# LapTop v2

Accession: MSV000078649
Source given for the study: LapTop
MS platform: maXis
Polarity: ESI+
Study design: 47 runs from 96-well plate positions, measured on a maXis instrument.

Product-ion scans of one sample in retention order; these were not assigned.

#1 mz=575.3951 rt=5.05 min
mz,intensity
97.1010,42
107.0861,24
125.0961,76
153.0897,26
171.1025,90
227.1289,100
228.1313,40
245.1389,31
369.2292,34
387.2396,45

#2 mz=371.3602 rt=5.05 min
mz,intensity
211.2053,5
268.2632,100
269.2671,17
270.2622,4
313.2140,3

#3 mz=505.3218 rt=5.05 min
mz,intensity
105.0660,10
123.0831,10
153.0949,9
246.1424,10
275.1237,10
317.1722,100
318.1763,20
487.3340,18
489.3172,11
503.3285,56

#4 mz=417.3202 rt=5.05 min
mz,intensity
107.0826,50
125.0611,47
139.0997,56
165.0605,47
165.0963,55
224.1207,45
231.0352,47
303.1604,58
415.2104,78
415.2570,100

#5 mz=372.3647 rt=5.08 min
mz,intensity
137.1389,7
139.0502,6
145.0295,6
147.1180,11
151.0428,10
211.0705,8
213.1237,6
268.2647,100
269.2653,8
279.2044,13

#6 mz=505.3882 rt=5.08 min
mz,intensity
105.0719,13
142.0791,15
247.1354,16
317.1765,38
318.1763,15
349.2171,14
422.2544,14
487.3330,24
503.2117,13
503.3331,100

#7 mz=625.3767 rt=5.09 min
mz,intensity
97.1005,15
125.0957,21
171.1024,13
211.0935,40
227.1273,28
415.2369,7
437.2148,100
438.2173,37
439.2193,8
623.3054,10

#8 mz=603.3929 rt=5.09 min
mz,intensity
107.0850,16
125.0963,44
153.0920,27
171.1017,57
227.1281,100
397.2231,52
398.2242,16
415.2316,49
416.2372,19
585.3239,16

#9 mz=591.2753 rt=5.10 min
mz,intensity
137.0597,100
138.0622,35
147.0829,27
160.0507,26
175.0730,34
189.0880,46
203.1060,26
205.0485,65
475.2441,27
589.3862,67

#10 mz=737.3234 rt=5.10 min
mz,intensity
135.0839,68
171.1007,61
225.0803,62
227.1299,100
233.1436,60
293.1774,62
353.2260,61
543.2021,82
735.3622,64
735.4714,70

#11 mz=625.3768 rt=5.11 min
mz,intensity
97.1005,9
125.0969,24
171.1020,18
211.0946,40
227.1281,28
228.1319,10
415.2307,10
437.2140,100
438.2188,37
439.2180,9

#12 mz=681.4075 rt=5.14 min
mz,intensity
95.0858,37
211.0951,37
249.1532,42
267.1211,53
305.1367,62
437.2061,42
438.2089,40
493.2364,100
679.3306,42
679.4135,37

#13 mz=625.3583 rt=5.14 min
mz,intensity
95.0839,94
107.0870,51
125.0967,58
131.0847,50
211.0899,96
227.1274,76
299.1498,44
437.2154,100
622.3873,77
623.3421,78

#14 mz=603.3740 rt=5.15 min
mz,intensity
109.1006,28
135.0800,29
153.0916,33
171.1013,24
227.1270,58
335.2108,20
397.2124,22
415.2233,20
601.3670,46
603.3799,100

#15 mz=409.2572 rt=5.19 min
mz,intensity
119.0700,71
129.0890,100
143.0176,69
161.0988,63
173.1025,64
203.1419,67
223.1391,68
249.1479,69
272.1857,64
407.2320,98

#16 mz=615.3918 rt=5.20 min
mz,intensity
153.0963,39
171.1043,50
227.1286,100
317.1719,39
345.1718,44
401.2337,51
419.2393,43
427.2408,57
612.3387,68
613.3388,50

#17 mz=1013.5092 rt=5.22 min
mz,intensity
117.0680,53
119.0851,69
183.1105,51
391.2284,44
631.3134,52
773.3237,61
833.3516,53
893.3801,65
894.3674,46
953.3790,100

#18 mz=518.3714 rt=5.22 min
mz,intensity
125.0005,55
149.1314,55
161.0998,49
184.0759,100
265.1408,51
333.2013,64
403.2377,80
443.2727,49
515.2964,72
516.2958,53

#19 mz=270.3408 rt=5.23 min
mz,intensity
105.0691,20
116.0602,17
125.0966,16
135.1157,17
138.0906,18
156.1727,15
158.1911,100
159.1893,26
187.9564,18
207.0779,20

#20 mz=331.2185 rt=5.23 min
mz,intensity
113.0170,56
115.0574,56
119.0853,100
136.0210,53
167.0772,52
185.1372,66
217.1031,59
243.0416,52
268.0675,56
287.1190,54

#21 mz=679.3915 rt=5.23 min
mz,intensity
107.0826,70
131.0858,60
137.0597,77
245.2245,88
263.2370,72
291.1631,71
339.2519,66
677.3526,66
677.4223,95
679.3970,100

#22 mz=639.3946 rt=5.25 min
mz,intensity
121.1013,41
211.0949,100
227.1233,52
227.1416,66
241.1413,59
331.1927,45
437.2123,58
451.2259,53
452.2354,52
637.3514,52

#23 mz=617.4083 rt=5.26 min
mz,intensity
121.1015,45
125.0946,37
153.0896,41
185.1162,46
227.1275,100
241.1454,59
393.2215,38
411.2410,70
412.2334,51
429.2444,60

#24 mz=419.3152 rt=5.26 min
mz,intensity
117.0715,59
129.0734,54
131.0828,54
164.0759,62
207.1095,57
213.0607,53
250.8223,54
401.2650,100
402.2685,53
417.2597,100

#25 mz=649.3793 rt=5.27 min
mz,intensity
119.0876,53
235.0963,83
249.1078,100
291.1975,57
335.1786,58
380.2257,53
475.2221,68
645.3990,61
647.3727,63
647.4073,95

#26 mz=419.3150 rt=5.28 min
mz,intensity
120.0906,50
238.1588,31
308.1525,30
361.2356,43
369.0446,33
401.2655,44
401.9426,33
402.2661,100
403.3591,32
417.2567,49

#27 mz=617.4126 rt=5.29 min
mz,intensity
170.1110,45
191.1046,100
213.1064,48
227.1301,54
235.1312,45
241.1389,45
261.1485,39
391.1993,47
435.2694,49
615.3585,41

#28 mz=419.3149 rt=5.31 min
mz,intensity
187.1503,57
206.1552,51
237.1197,52
251.1257,57
253.3131,55
289.1511,57
377.8944,52
401.2652,100
402.2755,71
417.2550,60

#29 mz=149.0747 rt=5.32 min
mz,intensity
61.9809,4
70.0393,5
105.0041,5
105.0329,100
105.0815,4
106.0386,8
107.0352,4

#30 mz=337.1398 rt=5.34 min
mz,intensity
91.0555,58
97.9420,44
105.0315,100
131.0917,43
160.9898,67
165.0107,42
179.0014,46
203.1079,42
230.1199,42
277.2250,42

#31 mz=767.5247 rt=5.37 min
mz,intensity
171.1032,22
211.0924,30
227.1278,55
353.2240,36
354.2357,25
437.2161,26
453.1917,22
579.3491,100
580.3558,25
765.4598,27

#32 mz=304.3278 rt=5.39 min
mz,intensity
91.0558,43
91.0784,12
115.0534,9
116.1224,9
120.0770,10
144.0875,20
157.0038,10
212.2386,100
213.2395,26
289.1545,9

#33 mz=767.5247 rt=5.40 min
mz,intensity
227.1270,49
251.1328,43
353.2285,97
381.2265,54
411.2350,42
437.2116,63
455.2213,33
579.3470,100
765.3960,54
765.4506,48

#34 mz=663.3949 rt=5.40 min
mz,intensity
135.1167,31
171.0995,24
249.1087,100
351.1798,25
437.2224,46
475.2228,69
476.2302,34
660.3591,34
661.3250,32
661.3939,48

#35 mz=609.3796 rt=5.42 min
mz,intensity
97.1016,28
121.0627,28
227.1270,32
337.1032,64
338.1075,39
339.2557,31
421.2216,100
437.2140,53
607.3490,43
607.3904,33

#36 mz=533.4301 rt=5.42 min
mz,intensity
145.0726,12
261.1024,14
293.1738,20
297.1828,13
333.1992,13
335.1841,15
415.2804,15
419.2431,20
447.2663,15
531.3616,100

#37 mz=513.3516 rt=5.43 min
mz,intensity
163.0737,23
163.1016,16
191.1074,20
201.0981,15
229.1561,23
279.1638,19
296.1690,16
401.2270,20
467.2577,26
511.3373,100

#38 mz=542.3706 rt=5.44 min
mz,intensity
104.1062,33
146.9809,49
159.1212,15
161.0863,17
191.1100,20
329.2037,16
387.2563,17
457.3056,20
483.2472,100
484.2517,31

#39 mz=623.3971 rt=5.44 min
mz,intensity
151.1148,54
171.1026,55
211.0926,68
227.1336,56
349.1882,78
435.2357,86
437.2180,69
620.3786,70
621.3579,81
621.4000,100

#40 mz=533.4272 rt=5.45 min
mz,intensity
191.1076,28
211.0722,13
246.0984,13
279.1485,14
317.1747,18
333.2083,16
347.2152,15
531.2963,26
531.3667,100
531.4485,19

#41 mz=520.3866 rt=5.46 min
mz,intensity
104.1067,13
125.0004,24
166.0617,8
184.0736,100
185.0772,10
267.1564,5
273.1106,6
337.2768,7
502.3298,6
517.3153,10

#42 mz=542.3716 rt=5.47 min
mz,intensity
146.9983,52
178.0840,54
209.1546,57
281.1389,66
289.1811,57
377.2446,50
429.2614,100
483.2591,68
539.2803,55
540.3103,67

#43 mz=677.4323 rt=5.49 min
mz,intensity
119.0832,34
165.0917,35
249.1483,38
365.1332,37
367.2400,30
419.2429,31
487.3051,34
515.3181,100
516.3160,41
675.4017,40

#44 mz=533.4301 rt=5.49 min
mz,intensity
125.0950,15
193.1207,21
277.1699,14
277.1954,16
293.2025,14
315.1521,15
317.1634,13
472.2932,14
489.7113,11
531.3647,100

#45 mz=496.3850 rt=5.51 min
mz,intensity
104.1088,6
125.0007,29
163.1108,5
184.0742,100
185.0745,11
195.1034,5
252.1185,6
477.3012,5
493.3090,7
494.3158,6

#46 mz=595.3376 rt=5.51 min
mz,intensity
176.9899,42
191.1049,48
203.0506,43
265.0094,61
275.1224,77
283.0195,96
313.2747,73
415.2196,84
433.2322,55
593.3298,100

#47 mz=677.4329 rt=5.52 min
mz,intensity
107.0877,43
119.0865,45
125.0935,43
223.1253,48
307.2127,50
365.1376,55
487.3081,63
491.3114,100
515.3191,69
675.3873,69

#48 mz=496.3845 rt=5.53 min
mz,intensity
107.0879,7
124.9996,26
166.0641,7
184.0738,100
185.0762,11
267.1451,8
282.2108,8
493.3027,8
493.3428,7
494.3203,6

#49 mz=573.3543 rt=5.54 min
mz,intensity
98.9818,19
125.0949,14
155.0084,21
163.0623,12
227.1242,11
261.1065,12
313.2746,100
314.2775,34
331.1683,14
570.3746,16

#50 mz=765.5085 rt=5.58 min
mz,intensity
95.0492,68
125.0975,83
171.0980,78
209.1157,81
437.2112,67
577.3404,84
578.3544,69
579.3329,58
762.3904,58
763.4433,100

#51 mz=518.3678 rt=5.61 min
mz,intensity
107.0839,13
146.9824,19
187.1476,10
261.1826,10
313.2723,30
459.2481,100
460.2483,19
501.3172,11
515.3674,13
516.3037,8

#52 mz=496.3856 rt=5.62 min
mz,intensity
98.9844,5
104.1075,11
124.9997,30
166.0625,7
184.0737,100
185.0784,7
313.2742,4
478.3247,3

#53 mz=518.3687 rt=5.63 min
mz,intensity
184.0704,38
313.2721,34
317.2090,31
335.1838,30
419.2826,31
458.2544,35
459.2480,95
460.2489,100
516.2874,37
516.3752,46

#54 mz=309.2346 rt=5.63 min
mz,intensity
108.0222,7
109.0284,15
117.0692,8
123.0427,8
151.1172,7
164.9964,5
165.0913,100
166.0953,20
193.1240,9
220.1791,5

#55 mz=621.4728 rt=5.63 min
mz,intensity
95.0846,63
167.1028,54
219.0616,48
223.1480,58
293.1309,48
331.1788,58
353.1692,72
477.2815,67
618.4482,53
619.3918,100

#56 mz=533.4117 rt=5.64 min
mz,intensity
105.0652,10
107.0862,10
131.0865,13
261.1094,14
263.1109,10
337.1876,11
369.1897,10
515.3669,10
517.3176,11
531.3644,100

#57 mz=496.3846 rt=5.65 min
mz,intensity
98.9863,7
104.1073,18
125.0000,32
166.0638,12
184.0727,100
185.0787,8
258.1086,9
313.2713,6
478.3194,11
493.3142,4

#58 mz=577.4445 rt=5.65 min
mz,intensity
163.0773,40
267.1536,68
275.1239,39
293.2099,45
307.0946,40
339.1713,41
349.1971,46
361.1967,40
574.3045,39
575.3267,100

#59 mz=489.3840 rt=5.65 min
mz,intensity
106.0725,34
147.1214,46
205.1308,32
264.1687,43
335.2227,48
349.1946,31
371.2367,48
429.2540,37
469.3361,39
487.3343,100

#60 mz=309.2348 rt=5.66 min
mz,intensity
94.0426,17
109.0292,21
149.1024,14
151.1075,14
153.0891,15
164.1139,14
165.0902,100
166.0928,21
193.1239,24
209.1433,14
